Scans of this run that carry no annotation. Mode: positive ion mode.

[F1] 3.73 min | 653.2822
329.096 3
353.001 1
409.061 2
541.156 12
580.267 1
595.307 1
597.219 28
636.326 11
653.282 100

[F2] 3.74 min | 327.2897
98.984 100
152.061 32
153.067 22
174.992 53
215.024 48
228.092 26
239.237 31
251.003 47
309.279 76
327.289 44

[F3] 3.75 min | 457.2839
285.166 9
289.100 11
323.225 24
337.241 27
341.237 18
345.162 29
397.265 12
397.291 31
401.224 100
457.286 96

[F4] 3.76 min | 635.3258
163.112 3
219.176 5
223.050 2
279.114 3
335.177 2
361.098 3
467.137 7
523.201 17
579.263 20
635.324 100

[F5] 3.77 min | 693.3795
59.063 6
184.083 2
387.277 3
413.265 4
414.274 6
633.162 3
633.318 3
633.344 3
633.440 9
693.380 100

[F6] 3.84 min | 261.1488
98.975 100
99.979 27
140.002 39
140.963 9
141.005 22
158.998 12
159.031 28
159.999 16
160.035 21
201.062 13

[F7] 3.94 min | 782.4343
146.982 1
184.073 11
219.180 1
546.259 1
723.474 1
764.519 3
780.035 1
782.433 100

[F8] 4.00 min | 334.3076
88.111 1
97.104 1
128.956 2
129.054 1
171.140 2
194.904 1
281.248 3
299.184 2
317.319 2
334.309 100

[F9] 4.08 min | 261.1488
98.976 100
99.981 24
140.002 48
141.005 57
159.034 7
160.035 44
178.045 8

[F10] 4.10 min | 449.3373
59.062 100
431.390 4

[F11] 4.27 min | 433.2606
305.252 4
351.257 5
369.269 9
377.092 5
415.287 8
415.319 7
415.373 11
416.212 4
416.256 19
433.257 100

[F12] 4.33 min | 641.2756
219.180 1
521.244 1
581.314 2
596.316 2
603.438 1
605.452 4
623.392 1
624.515 1
624.525 1
641.277 100

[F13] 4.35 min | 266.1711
121.026 4
122.030 4
149.022 61
150.026 77
164.953 4
165.002 7
206.090 3
249.091 5
266.172 100

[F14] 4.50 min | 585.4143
133.064 1
177.090 10
178.093 4
305.266 1
371.204 2
372.223 1
567.418 1
567.492 1
568.457 1
585.412 100

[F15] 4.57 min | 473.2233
147.019 15
147.116 5
165.030 6
210.991 4
229.001 6
305.033 6
361.095 12
417.158 100
473.221 40

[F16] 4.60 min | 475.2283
147.019 7
362.101 4
363.100 7
417.158 5
418.161 25
419.164 100
419.263 4
475.227 62

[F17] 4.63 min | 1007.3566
479.081 3
895.233 35
951.294 23
1007.359 100

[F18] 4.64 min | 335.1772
57.076 18
131.087 6
159.080 11
213.163 13
215.142 17
223.053 11
243.172 9
271.205 30
279.113 29
335.180 100

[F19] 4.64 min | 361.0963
159.080 10
215.140 8
223.052 12
241.069 7
249.067 11
275.009 7
279.115 37
301.142 16
305.032 20
361.096 100

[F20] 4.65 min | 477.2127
215.143 10
223.052 12
271.205 16
279.114 24
305.034 13
335.177 47
361.096 35
417.159 100

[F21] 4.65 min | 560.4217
88.113 31
361.191 2
417.255 1
473.314 2
543.418 2
560.423 100

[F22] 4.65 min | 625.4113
119.086 24
223.051 11
279.115 7
335.175 9
397.063 8
453.124 14
509.185 43
513.199 4
565.247 100
625.409 66

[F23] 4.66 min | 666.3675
509.185 11
565.248 8
621.311 100
666.368 88

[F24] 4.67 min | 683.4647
510.189 14
511.192 21
566.251 8
567.255 20
622.315 17
623.318 100
643.293 10

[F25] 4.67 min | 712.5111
88.076 12
88.114 82
89.116 35
605.278 40
621.306 51
625.316 20
643.304 100
644.289 21
694.351 32
712.515 22

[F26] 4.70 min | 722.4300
102.128 23
509.185 9
565.249 6
621.311 100
722.427 77

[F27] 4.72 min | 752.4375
132.138 100
184.073 5
621.314 18
752.441 88

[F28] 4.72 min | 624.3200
224.056 2
280.118 2
455.128 4
456.131 4
510.190 3
511.191 9
512.195 15
567.255 4
568.257 13
624.320 100

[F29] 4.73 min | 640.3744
336.181 6
337.183 5
454.126 5
455.129 9
510.189 21
511.192 33
566.251 10
567.254 35
622.313 7
623.316 100

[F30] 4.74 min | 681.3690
215.143 7
223.052 12
271.206 18
279.115 18
335.178 27
453.123 24
509.185 61
565.247 76
621.310 100
622.340 6

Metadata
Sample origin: Homo sapiens
Preparation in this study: Serum lipid extraction.
Study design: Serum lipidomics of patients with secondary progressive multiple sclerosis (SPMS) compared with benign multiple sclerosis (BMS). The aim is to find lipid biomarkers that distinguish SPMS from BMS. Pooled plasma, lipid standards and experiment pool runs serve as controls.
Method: LC-QTOF positive mode
Clinical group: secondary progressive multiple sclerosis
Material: serum
Title: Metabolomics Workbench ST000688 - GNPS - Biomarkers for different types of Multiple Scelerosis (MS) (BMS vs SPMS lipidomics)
